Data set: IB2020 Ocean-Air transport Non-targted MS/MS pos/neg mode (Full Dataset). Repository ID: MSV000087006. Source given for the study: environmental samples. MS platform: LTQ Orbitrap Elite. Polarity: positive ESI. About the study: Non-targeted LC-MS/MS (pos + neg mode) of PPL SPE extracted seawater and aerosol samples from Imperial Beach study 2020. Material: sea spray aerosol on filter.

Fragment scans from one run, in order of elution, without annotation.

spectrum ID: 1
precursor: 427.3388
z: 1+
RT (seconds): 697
#	mz	norm. int.
1	427.2276	10
2	427.3394	100
//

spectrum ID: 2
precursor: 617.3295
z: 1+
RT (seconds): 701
#	mz	norm. int.
1	497.3800	4
2	498.3787	1
3	537.3720	1
4	617.3297	100
//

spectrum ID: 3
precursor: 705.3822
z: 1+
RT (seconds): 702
#	mz	norm. int.
1	585.4333	3
2	586.4284	1
3	705.3814	100
//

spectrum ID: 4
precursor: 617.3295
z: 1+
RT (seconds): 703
#	mz	norm. int.
1	150.0616	1
2	291.1924	1
3	314.3160	1
4	436.1792	1
5	497.3786	4
6	533.2299	1
7	537.3747	1
8	617.3235	100
//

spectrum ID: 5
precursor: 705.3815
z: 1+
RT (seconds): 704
#	mz	norm. int.
1	585.4352	3
2	586.4321	1
3	705.3817	100
//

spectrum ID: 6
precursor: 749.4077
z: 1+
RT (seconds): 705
#	mz	norm. int.
1	60.9639	1
2	108.9725	1
3	117.8986	1
4	149.1770	1
5	156.9465	1
6	167.9863	1
7	210.1284	1
8	290.1505	1
9	309.1030	1
10	385.1751	1
11	529.0024	1
12	531.1229	1
13	629.4576	3
14	683.3182	1
15	691.8417	1
16	749.4057	100
//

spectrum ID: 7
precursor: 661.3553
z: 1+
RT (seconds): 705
#	mz	norm. int.
1	405.2253	1
2	477.9880	1
3	489.3550	2
4	541.4053	3
5	542.4124	1
6	581.3921	1
7	661.3546	100
//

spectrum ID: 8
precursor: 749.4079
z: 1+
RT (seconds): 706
#	mz	norm. int.
1	385.1787	2
2	385.2884	1
3	386.1797	2
4	539.7045	1
5	629.4568	3
6	749.4056	100
//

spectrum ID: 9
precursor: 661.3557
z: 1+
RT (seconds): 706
#	mz	norm. int.
1	126.9265	1
2	351.8429	1
3	405.2192	1
4	441.8747	1
5	442.9874	1
6	478.1087	1
7	489.3514	2
8	541.4053	3
9	542.4042	1
10	621.4846	1
11	661.3483	100
//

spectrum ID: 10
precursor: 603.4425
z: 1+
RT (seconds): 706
#	mz	norm. int.
1	95.0850	1
2	109.1010	1
3	225.1601	1
4	603.4446	100
//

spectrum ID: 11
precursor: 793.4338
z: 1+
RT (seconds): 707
#	mz	norm. int.
1	52.0165	59
2	83.9110	65
3	351.9015	68
4	429.3176	76
5	441.6674	83
6	592.3328	65
7	711.5701	100
//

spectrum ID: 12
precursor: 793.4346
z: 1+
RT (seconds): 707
#	mz	norm. int.
1	207.7776	2
2	793.4280	100
//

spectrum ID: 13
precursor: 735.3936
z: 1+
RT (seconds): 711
#	mz	norm. int.
1	85.9218	21
2	92.0641	23
3	140.1676	20
4	148.0464	21
5	205.1600	20
6	281.9805	20
7	283.2620	100
8	311.2933	57
9	332.3379	17
10	359.1116	17
11	400.2429	16
12	433.6765	17
13	615.4396	31
//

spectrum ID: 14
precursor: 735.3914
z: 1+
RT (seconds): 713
#	mz	norm. int.
1	68.9984	28
2	112.8955	25
3	205.0940	25
4	213.7561	29
5	283.2631	100
6	311.2923	55
7	434.1357	24
8	484.1900	27
9	515.6784	31
10	613.2058	25
11	615.4354	39
//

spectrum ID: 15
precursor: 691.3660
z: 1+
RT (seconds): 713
#	mz	norm. int.
1	56.9067	40
2	57.0643	43
3	72.9901	51
4	147.8471	45
5	225.1072	51
6	235.8725	46
7	264.2870	41
8	275.8338	42
9	314.7044	43
10	330.1719	41
11	348.9220	46
12	403.2089	56
13	435.2314	100
14	489.3537	69
15	517.3601	43
16	519.3582	78
17	571.4105	87
//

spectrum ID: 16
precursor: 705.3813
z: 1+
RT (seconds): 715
#	mz	norm. int.
1	151.1391	60
2	224.1999	59
3	225.0747	48
4	341.2627	96
5	375.2451	50
6	385.2900	100
7	585.4290	99
//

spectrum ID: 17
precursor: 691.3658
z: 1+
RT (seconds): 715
#	mz	norm. int.
1	67.0233	1
2	68.0131	1
3	83.9822	1
4	148.9470	2
5	159.1154	1
6	196.8459	2
7	241.0823	1
8	300.1650	1
9	301.1465	2
10	305.1986	2
11	311.8351	2
12	361.2408	2
13	371.2847	2
14	428.0587	2
15	449.2849	2
16	549.5300	2
17	571.4147	4
18	691.3578	100
//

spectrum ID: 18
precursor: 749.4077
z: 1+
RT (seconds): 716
#	mz	norm. int.
1	352.2053	3
2	423.2701	4
3	629.4561	4
4	749.3967	100
//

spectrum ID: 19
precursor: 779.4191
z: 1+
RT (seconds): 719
#	mz	norm. int.
1	55.9782	3
2	56.0776	3
3	111.9464	3
4	146.0411	3
5	173.9229	3
6	221.9268	4
7	229.1524	3
8	332.6904	4
9	486.5532	4
10	546.6893	3
11	741.3833	3
12	779.4078	100
//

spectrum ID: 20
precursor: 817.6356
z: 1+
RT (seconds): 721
#	mz	norm. int.
1	53.9063	22
2	71.9587	21
3	93.1189	27
4	103.0512	25
5	104.0314	25
6	109.8768	24
7	110.0928	24
8	152.0186	24
9	174.9337	22
10	197.7911	25
11	227.2017	24
12	284.8383	23
13	300.9396	23
14	333.2249	24
15	375.2497	27
16	399.1916	95
17	419.2783	41
18	441.2405	100
19	633.4361	27
//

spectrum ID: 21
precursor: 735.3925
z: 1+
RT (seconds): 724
#	mz	norm. int.
1	59.8993	2
2	67.9794	2
3	68.9111	2
4	89.0127	2
5	121.8603	2
6	123.1614	2
7	170.9524	3
8	201.0995	2
9	216.7531	3
10	221.7621	2
11	285.3456	3
12	305.7557	2
13	367.7967	3
14	446.6956	3
15	473.2299	2
16	530.2589	2
17	706.7759	3
18	735.3828	100
//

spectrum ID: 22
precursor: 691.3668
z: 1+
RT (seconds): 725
#	mz	norm. int.
1	112.9688	2
2	192.2314	2
3	571.4167	3
4	691.3605	100
//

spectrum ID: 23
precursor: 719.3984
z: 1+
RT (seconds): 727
#	mz	norm. int.
1	51.9714	1
2	76.0890	1
3	147.1739	1
4	172.1983	1
5	291.8775	1
6	322.2901	1
7	341.2664	1
8	357.1471	2
9	385.1788	3
10	390.1456	1
11	396.4418	1
12	599.4415	2
13	719.3884	100
//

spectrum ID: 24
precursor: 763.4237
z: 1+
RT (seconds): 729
#	mz	norm. int.
1	60.0088	67
2	60.9074	58
3	67.8903	57
4	91.0649	53
5	135.9672	65
6	215.9935	69
7	216.8953	71
8	322.6624	66
9	355.1402	58
10	385.1767	100
11	626.0236	66
12	748.7546	67
//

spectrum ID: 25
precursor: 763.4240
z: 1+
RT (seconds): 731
#	mz	norm. int.
1	58.9468	74
2	67.0843	77
3	92.0673	66
4	93.0714	65
5	121.9487	72
6	135.0879	88
7	217.8909	78
8	300.9335	100
9	490.8310	74
10	602.7110	76
//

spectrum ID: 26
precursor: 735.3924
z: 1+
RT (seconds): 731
#	mz	norm. int.
1	51.9440	4
2	68.0361	3
3	68.9000	3
4	111.8397	3
5	117.9197	3
6	122.1088	3
7	127.0463	3
8	130.1468	3
9	155.1695	3
10	159.9310	4
11	178.9384	3
12	226.9609	3
13	246.0202	3
14	254.7599	3
15	328.3473	3
16	630.0938	5
17	735.3836	100
//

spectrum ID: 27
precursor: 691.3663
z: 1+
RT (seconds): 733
#	mz	norm. int.
1	70.0719	3
2	78.8711	3
3	111.0872	3
4	192.9081	2
5	281.0617	3
6	313.0649	3
7	337.8916	3
8	519.7963	3
9	536.4803	3
10	571.4099	5
11	691.3585	100
//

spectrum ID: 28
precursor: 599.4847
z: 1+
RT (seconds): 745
#	mz	norm. int.
1	68.9366	57
2	69.9480	64
3	71.8798	61
4	114.0280	62
5	115.9918	62
6	123.0496	69
7	207.8725	62
8	220.2046	74
9	229.9416	71
10	235.9337	77
11	375.3244	100
12	459.9662	63
13	574.3572	67
//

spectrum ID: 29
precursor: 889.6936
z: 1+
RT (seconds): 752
#	mz	norm. int.
1	57.0634	67
2	104.0062	93
3	141.0127	76
4	143.9475	75
5	144.0091	93
6	249.8506	99
7	291.7377	95
8	461.8858	83
9	485.4668	100
10	539.8005	78
11	552.9531	87
12	634.5121	81
13	865.5947	94
//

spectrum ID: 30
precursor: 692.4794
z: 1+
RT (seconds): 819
#	mz	norm. int.
1	56.0799	3
2	59.0102	3
3	60.0608	3
4	61.9291	3
5	71.9237	3
6	76.8735	3
7	78.9399	3
8	108.8860	3
9	127.8773	3
10	138.9238	3
11	152.0184	3
12	162.1586	3
13	163.1838	3
14	244.0063	4
15	253.8107	3
16	254.1230	3
17	321.3975	3
18	388.1490	3
19	389.3117	4
20	423.1704	7
21	444.9720	3
22	447.1971	3
23	448.9483	3
24	479.2336	73
25	501.0198	3
26	535.2963	100
27	591.3582	35
28	647.4177	11
//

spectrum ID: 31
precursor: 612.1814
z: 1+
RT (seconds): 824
#	mz	norm. int.
1	91.0570	43
2	93.0542	5
3	114.0733	8
4	149.0452	8
5	167.0552	38
6	169.0520	6
7	221.0839	8
8	239.0947	64
9	240.0946	19
10	241.0922	24
11	268.9785	8
12	269.9789	5
13	270.9769	10
14	283.2643	6
15	285.0084	22
16	286.0100	8
17	287.0109	15
18	288.9880	5
19	299.0611	39
20	300.0630	18
21	301.0587	33
22	303.0195	17
23	304.0205	9
24	305.0179	10
25	344.9756	6
26	345.9748	5
27	346.9731	9
28	355.0691	57
29	356.0696	33
30	357.0667	100
31	359.0233	6
32	373.0787	14
33	374.0810	10
34	375.0788	20
35	419.9970	8
36	420.9929	23
//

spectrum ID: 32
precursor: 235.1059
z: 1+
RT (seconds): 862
#	mz	norm. int.
1	58.8998	1
2	60.9078	1
3	65.0176	1
4	111.0532	17
5	113.9632	2
6	117.8962	1
7	131.9741	4
8	151.0386	47
9	154.9892	1
10	171.9216	1
11	207.0303	1
12	207.0533	1
13	211.9276	1
14	224.9259	1
15	226.8940	1
16	229.9252	1
17	235.1057	100
//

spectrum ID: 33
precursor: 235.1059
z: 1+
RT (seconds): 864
#	mz	norm. int.
1	51.9645	1
2	61.9102	1
3	111.0532	18
4	113.9634	1
5	116.8629	1
6	131.9740	3
7	151.0386	47
8	154.9900	1
9	175.1478	1
10	176.0470	1
11	179.1066	1
12	182.9133	1
13	207.0315	1
14	207.0528	1
15	211.9289	1
16	214.9152	1
17	217.1207	1
18	217.1593	1
19	224.9273	1
20	229.9272	1
21	235.1057	100
//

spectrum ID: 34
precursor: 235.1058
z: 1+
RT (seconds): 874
#	mz	norm. int.
1	87.9893	1
2	108.9407	1
3	111.0532	16
4	113.9629	2
5	129.1453	1
6	131.9736	3
7	151.0386	46
8	154.9887	1
9	157.1023	1
10	175.1116	1
11	175.1466	1
12	189.1647	1
13	211.9271	1
14	217.1590	1
15	235.1057	100
//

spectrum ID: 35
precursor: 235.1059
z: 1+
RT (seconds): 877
#	mz	norm. int.
1	111.0533	17
2	113.9636	1
3	119.0214	1
4	131.9740	3
5	148.0616	1
6	151.0387	49
7	154.9902	1
8	171.0113	1
9	193.1231	1
10	204.8761	1
11	207.0541	1
12	211.9296	1
13	217.1585	1
14	220.8629	1
15	224.8997	1
16	229.9292	1
17	235.1059	100
//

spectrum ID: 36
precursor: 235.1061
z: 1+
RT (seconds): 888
#	mz	norm. int.
1	74.0066	1
2	91.9131	1
3	111.0532	17
4	113.9633	1
5	131.9741	3
6	151.0387	49
7	175.1110	1
8	179.1066	1
9	189.0906	1
10	207.0543	1
11	211.9280	1
12	217.0862	1
13	217.1579	1
14	229.9283	1
15	235.1059	100
//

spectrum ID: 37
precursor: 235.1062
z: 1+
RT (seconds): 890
#	mz	norm. int.
1	111.0533	16
2	113.9638	1
3	131.9739	2
4	151.0387	48
5	154.9900	1
6	175.1098	1
7	175.1475	1
8	193.1221	1
9	217.0872	1
10	217.1596	1
11	229.9275	1
12	235.1059	100
//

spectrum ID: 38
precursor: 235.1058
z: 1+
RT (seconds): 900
#	mz	norm. int.
1	111.0532	17
2	147.1155	1
3	151.0386	45
4	152.0425	1
5	179.1059	1
6	193.1210	1
7	217.1585	1
8	235.1055	100
//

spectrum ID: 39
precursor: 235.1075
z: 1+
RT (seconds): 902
#	mz	norm. int.
1	111.0532	14
2	151.0386	45
3	175.1116	1
4	179.1061	1
5	189.1281	1
6	193.1217	1
7	217.1592	1
8	235.1057	100
//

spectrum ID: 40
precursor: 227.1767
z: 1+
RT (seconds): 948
#	mz	norm. int.
1	51.9611	2
2	58.0296	1
3	77.9655	2
4	100.1117	67
5	117.1387	3
6	209.1644	41
7	227.1750	100
//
